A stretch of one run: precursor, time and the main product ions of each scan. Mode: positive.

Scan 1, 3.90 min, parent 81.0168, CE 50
40.753	171
45.735	158
50.914	151
54.782	148
57.551	141
58.782	205
62.097	163
62.279	144
65.993	241
81.017	999

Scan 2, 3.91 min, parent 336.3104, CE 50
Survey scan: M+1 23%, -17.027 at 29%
51.044	785
59.988	818
60.044	848
73.979	833
74.085	804
79.951	802
91.018	999
120.105	804
131.048	872
158.100	798
184.120	823
212.117	784
218.882	874
223.262	845
226.130	785
237.237	791
271.125	907
271.264	799
271.307	830
279.206	870
306.688	852
321.399	779

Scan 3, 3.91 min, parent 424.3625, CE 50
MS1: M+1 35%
94.322	819
153.311	999
166.334	986

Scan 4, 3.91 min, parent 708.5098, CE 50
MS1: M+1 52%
75.919	271
108.916	293
327.079	632
383.141	579
439.205	569
495.267	999
551.336	738

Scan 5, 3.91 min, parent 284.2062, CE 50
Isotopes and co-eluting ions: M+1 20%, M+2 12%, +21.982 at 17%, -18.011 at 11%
88.285	788
91.597	795
97.332	733
102.837	858
246.257	999
268.776	756

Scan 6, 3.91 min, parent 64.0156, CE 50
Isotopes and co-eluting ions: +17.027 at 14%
54.739	999

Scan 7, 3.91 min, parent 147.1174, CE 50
60.081	301
123.965	276
130.133	192
147.117	999

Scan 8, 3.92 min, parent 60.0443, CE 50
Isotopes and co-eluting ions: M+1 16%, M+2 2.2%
42.034	12
43.018	359
60.044	999

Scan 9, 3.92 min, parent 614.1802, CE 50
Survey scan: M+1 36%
89.060	48
275.307	43
317.356	49
412.197	45
466.109	76
480.124	72
481.132	165
494.139	51
495.146	487
496.154	816
496.238	55
555.168	719
614.180	999

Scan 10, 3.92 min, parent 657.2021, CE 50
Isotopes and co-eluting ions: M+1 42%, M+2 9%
72.842	889
88.116	999
354.309	806
603.252	908

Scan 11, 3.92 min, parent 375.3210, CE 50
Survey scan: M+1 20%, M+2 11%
57.296	950
63.496	852
78.638	995
103.881	939
133.372	999
138.678	842
216.567	925

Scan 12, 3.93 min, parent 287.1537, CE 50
88.079	265
97.005	457
177.068	999
180.081	992
183.953	245

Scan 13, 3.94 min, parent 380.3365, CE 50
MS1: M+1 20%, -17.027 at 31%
101.970	923
235.353	972
255.990	921
321.502	999

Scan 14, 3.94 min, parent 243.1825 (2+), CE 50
70.267	486
80.623	628
102.091	999
171.206	531
183.053	482
226.184	569
247.650	502
340.733	512
357.524	453
357.654	537

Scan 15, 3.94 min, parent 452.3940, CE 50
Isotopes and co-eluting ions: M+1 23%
50.201	723
53.452	692
89.060	999
94.291	599
95.341	653
112.748	600
320.485	673

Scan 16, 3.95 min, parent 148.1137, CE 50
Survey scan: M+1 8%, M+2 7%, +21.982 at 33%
45.033	217
59.056	84
60.081	292
148.114	999

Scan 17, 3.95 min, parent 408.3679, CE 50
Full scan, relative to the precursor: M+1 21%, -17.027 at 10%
94.573	718
103.199	890
178.275	955
280.435	999

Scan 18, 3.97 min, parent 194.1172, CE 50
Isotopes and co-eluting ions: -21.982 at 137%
58.065	390
72.002	201
107.048	266
135.043	999
194.118	614

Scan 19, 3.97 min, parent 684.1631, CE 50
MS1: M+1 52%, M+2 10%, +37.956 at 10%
83.493	867
138.288	741
161.808	857
175.236	915
287.626	736
594.172	999

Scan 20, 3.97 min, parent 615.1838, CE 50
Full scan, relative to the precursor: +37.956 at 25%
149.984	111
195.079	105
306.898	114
310.901	114
342.311	116
482.142	176
495.143	177
496.152	377
497.156	715
556.173	811
615.184	999

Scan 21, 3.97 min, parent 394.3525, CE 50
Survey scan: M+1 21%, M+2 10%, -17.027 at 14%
138.968	454
150.003	391
271.091	402
394.347	999

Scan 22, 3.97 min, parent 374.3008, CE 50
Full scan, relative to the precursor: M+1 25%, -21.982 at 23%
118.113	905
143.138	999
185.005	911
306.221	967

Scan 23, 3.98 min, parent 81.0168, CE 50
45.057	143
54.034	207
65.994	295
81.017	999

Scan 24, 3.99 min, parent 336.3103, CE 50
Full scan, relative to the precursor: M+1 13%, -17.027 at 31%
94.362	743
98.565	735
228.432	873
240.769	999
253.269	821
255.069	748

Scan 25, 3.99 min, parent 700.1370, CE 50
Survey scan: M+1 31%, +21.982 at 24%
75.918	808
100.580	945
249.847	999
351.937	778

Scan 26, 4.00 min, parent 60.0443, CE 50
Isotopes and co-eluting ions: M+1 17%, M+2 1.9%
42.034	11
43.018	364
60.044	999

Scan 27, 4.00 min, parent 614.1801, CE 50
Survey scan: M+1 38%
252.059	39
348.126	49
466.106	45
480.123	102
481.130	128
495.145	430
496.154	719
555.169	656
614.179	999

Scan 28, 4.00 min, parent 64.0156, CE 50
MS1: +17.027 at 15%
48.874	999
60.458	987

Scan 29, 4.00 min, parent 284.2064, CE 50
72.909	730
146.031	999
243.686	778

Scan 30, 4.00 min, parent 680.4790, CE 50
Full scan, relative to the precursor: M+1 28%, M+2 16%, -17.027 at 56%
190.776	815
273.838	999
436.723	906
495.287	791

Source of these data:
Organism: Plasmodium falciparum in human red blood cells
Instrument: Thermo Orbitrap Exploris 240
Health: infected
Material: red blood cells
Dose: 41 µM
Time: 12 h
Strain: PfD7-GFP
This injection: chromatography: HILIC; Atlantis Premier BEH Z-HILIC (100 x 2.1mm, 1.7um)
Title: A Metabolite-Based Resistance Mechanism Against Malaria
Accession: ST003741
